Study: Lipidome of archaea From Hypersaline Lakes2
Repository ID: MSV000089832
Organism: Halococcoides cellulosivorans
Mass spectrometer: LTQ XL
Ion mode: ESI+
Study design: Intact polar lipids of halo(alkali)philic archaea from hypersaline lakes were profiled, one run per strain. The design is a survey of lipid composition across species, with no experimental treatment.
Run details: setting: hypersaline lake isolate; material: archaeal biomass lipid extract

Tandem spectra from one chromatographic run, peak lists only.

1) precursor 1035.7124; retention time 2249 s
<peaks>
{265.156, 68}
{309.207, 48}
{353.276, 44}
{357.341, 100}
{397.291, 53}
{441.426, 51}
{811.618, 59}
{947.588, 69}
{991.567, 65}
{992.685, 52}
</peaks>

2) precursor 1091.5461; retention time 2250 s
<peaks>
{794.270, 18}
{799.305, 44}
{953.706, 31}
{992.543, 51}
{993.741, 50}
{994.681, 55}
{1020.825, 66}
{1021.684, 100}
{1022.653, 59}
{1072.590, 51}
</peaks>

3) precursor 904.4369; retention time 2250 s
<peaks>
{624.181, 54}
{805.562, 41}
{806.592, 54}
{807.774, 100}
{869.646, 40}
{883.675, 45}
{884.775, 53}
{885.759, 60}
{886.687, 85}
{887.612, 87}
</peaks>

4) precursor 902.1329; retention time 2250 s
<peaks>
{249.151, 20}
{601.633, 11}
{603.472, 22}
{733.604, 21}
{805.821, 10}
{869.713, 49}
{870.711, 21}
{883.678, 100}
{884.675, 34}
{885.720, 34}
</peaks>

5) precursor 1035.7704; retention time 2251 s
<peaks>
{309.296, 69}
{353.322, 88}
{357.198, 96}
{397.411, 78}
{441.343, 59}
{529.404, 55}
{811.498, 100}
{947.636, 52}
{991.738, 87}
{992.823, 54}
</peaks>

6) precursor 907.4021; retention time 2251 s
<peaks>
{807.928, 23}
{808.803, 87}
{809.752, 16}
{825.091, 12}
{825.836, 41}
{827.898, 84}
{828.799, 12}
{887.720, 21}
{888.620, 100}
{889.682, 25}
</peaks>

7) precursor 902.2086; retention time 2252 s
<peaks>
{249.070, 31}
{603.775, 29}
{733.610, 29}
{805.722, 24}
{869.686, 100}
{870.739, 41}
{883.131, 20}
{883.775, 85}
{884.896, 58}
{885.732, 28}
</peaks>

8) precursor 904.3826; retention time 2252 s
<peaks>
{607.313, 65}
{624.244, 78}
{805.819, 92}
{807.663, 58}
{869.668, 49}
{883.535, 53}
{884.750, 57}
{885.577, 64}
{886.601, 100}
{887.769, 50}
</peaks>

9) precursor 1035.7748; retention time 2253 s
<peaks>
{265.191, 45}
{309.327, 51}
{313.389, 66}
{353.369, 61}
{357.260, 100}
{441.347, 49}
{529.305, 54}
{811.458, 94}
{947.820, 67}
{991.576, 43}
</peaks>

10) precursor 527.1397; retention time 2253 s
<peaks>
{133.090, 15}
{221.151, 25}
{251.752, 20}
{341.908, 29}
{357.397, 15}
{363.821, 15}
{406.271, 61}
{406.929, 17}
{414.808, 100}
{483.068, 18}
</peaks>

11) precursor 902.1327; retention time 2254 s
<peaks>
{249.094, 28}
{603.648, 26}
{733.729, 27}
{869.713, 83}
{870.677, 32}
{883.062, 26}
{883.694, 100}
{884.656, 56}
{885.579, 33}
{900.099, 14}
</peaks>

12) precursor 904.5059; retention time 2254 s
<peaks>
{607.218, 48}
{624.220, 57}
{805.830, 45}
{806.687, 58}
{807.747, 43}
{869.714, 41}
{884.782, 43}
{885.644, 83}
{886.573, 100}
{887.595, 54}
</peaks>
